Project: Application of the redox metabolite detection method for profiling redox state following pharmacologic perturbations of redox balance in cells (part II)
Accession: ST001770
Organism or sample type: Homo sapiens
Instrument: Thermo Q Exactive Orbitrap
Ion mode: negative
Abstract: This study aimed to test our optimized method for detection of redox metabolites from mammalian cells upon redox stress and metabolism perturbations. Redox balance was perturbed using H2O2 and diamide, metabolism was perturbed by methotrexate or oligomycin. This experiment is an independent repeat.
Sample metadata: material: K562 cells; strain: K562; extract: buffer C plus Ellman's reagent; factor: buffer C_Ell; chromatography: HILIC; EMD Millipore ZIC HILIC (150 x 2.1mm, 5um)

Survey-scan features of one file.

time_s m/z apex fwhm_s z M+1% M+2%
485 341.038 7.7e4 12 - - -
486 373.063 3.8e5 13 - - -
486 377.060 3.6e5 9 1 13 -
486 353.036 2.6e5 13 - - -
486 357.033 2.4e5 10 - - -
486 257.042 1.1e5 12 1 22 -
486 377.035 1.0e5 11 - - -
486 168.019 1.0e5 11 - - -
486 339.057 9.9e4 7 - - -
486 455.082 9.6e4 8 - - -
486 421.075 9.1e4 7 - - -
486 333.069 8.4e4 7 - - -
486 552.982 6.5e4 9 - - -
486 122.968 6.4e4 9 - - -
486 528.984 6.2e4 8 - - -
487 349.040 2.5e5 11 1 12 -
487 374.059 9.6e4 10 - - -
487 398.006 6.2e4 10 - - -
488 211.002 6.8e5 11 - - -
488 163.018 1.9e5 11 - - -
488 112.052 1.7e5 113 - - -
488 321.045 1.7e5 10 - - -
488 363.038 1.7e5 12 - - -
488 168.082 1.6e5 113 - - -
488 524.987 1.5e5 10 - - -
488 122.025 1.0e5 9 - - -
488 185.007 9.5e4 11 - - -
488 357.068 7.5e4 9 - - -
488 413.072 7.4e4 6 - - -
488 435.055 6.6e4 10 - - -
488 362.054 6.1e4 4 - - -
489 355.106 1.5e5 12 - - -
490 335.043 7.7e5 11 1 14 -
490 503.006 3.6e5 10 1 16 3
490 352.094 2.9e5 13 - - -
490 309.064 2.2e5 9 - - -
490 531.000 1.8e5 7 1 17 -
490 405.008 1.3e5 14 - - -
490 297.883 1.2e5 13 - - -
490 418.996 1.1e5 11 - - -
490 337.059 1.1e5 10 - - -
490 329.062 9.9e4 5 - - -
490 550.060 9.1e4 9 - - -
490 372.950 8.9e4 14 - - -
490 446.992 8.7e4 6 - - -
490 378.966 7.2e4 13 - - -
490 401.014 6.7e4 6 - - -
490 228.205 5.8e4 6 - - -
491 341.019 4.1e5 10 - - -
491 563.043 3.6e5 9 1 31 -
491 334.047 1.5e5 14 - - -
491 345.105 7.5e4 13 - - -
492 91.022 9.1e5 28 - - -
492 306.052 4.6e5 10 - - -
492 313.024 4.4e5 10 - - -
492 481.024 4.2e5 9 1 15 8
492 529.001 3.6e5 10 - - -
492 679.961 2.6e5 18 - - -
492 369.014 2.2e5 12 1 8 -
492 203.054 2.1e5 13 - - -
492 163.018 1.9e5 11 - - -
492 186.957 1.3e5 11 - - -
492 299.062 1.2e5 7 - - -
492 475.011 1.1e5 10 - - -
492 623.728 1.1e5 16 1 46 -
492 74.991 1.0e5 117 - - -
492 323.008 1.0e5 6 - - -
492 157.012 9.5e4 11 - - -
492 380.986 9.0e4 27 - - -
492 244.999 8.6e4 6 - - -
492 223.029 8.5e4 44 - - -
492 312.994 8.2e4 6 - - -
492 416.917 7.9e4 9 - - -
492 249.150 6.8e4 17 - - -
494 341.055 1.3e5 10 - - -
494 231.955 1.2e5 16 - - -
495 278.057 7.9e5 10 1 10 35
495 138.968 7.3e5 13 - - -
495 154.963 7.0e5 13 - - -
495 74.007 6.0e5 15 - - -
495 75.009 5.7e5 17 - - -
495 324.099 5.4e5 11 - - -
495 108.004 4.9e5 19 - - -
495 197.995 3.4e5 15 - - -
495 126.968 2.5e5 13 - - -
495 226.001 2.4e5 15 - - -
495 135.035 2.4e5 13 - - -
495 491.008 2.2e5 18 1 22 -
495 463.013 2.1e5 11 1 22 -
495 197.976 2.0e5 13 - - -
495 117.997 1.8e5 13 - - -
495 110.991 1.4e5 15 - - -
495 186.973 1.4e5 13 - - -
495 93.035 1.3e5 111 - - -
495 380.089 1.3e5 19 - - -
495 198.003 1.2e5 9 - - -
495 140.984 1.1e5 11 - - -
495 391.001 1.1e5 10 - - -
495 295.013 1.1e5 8 - - -
495 228.951 9.9e4 11 - - -
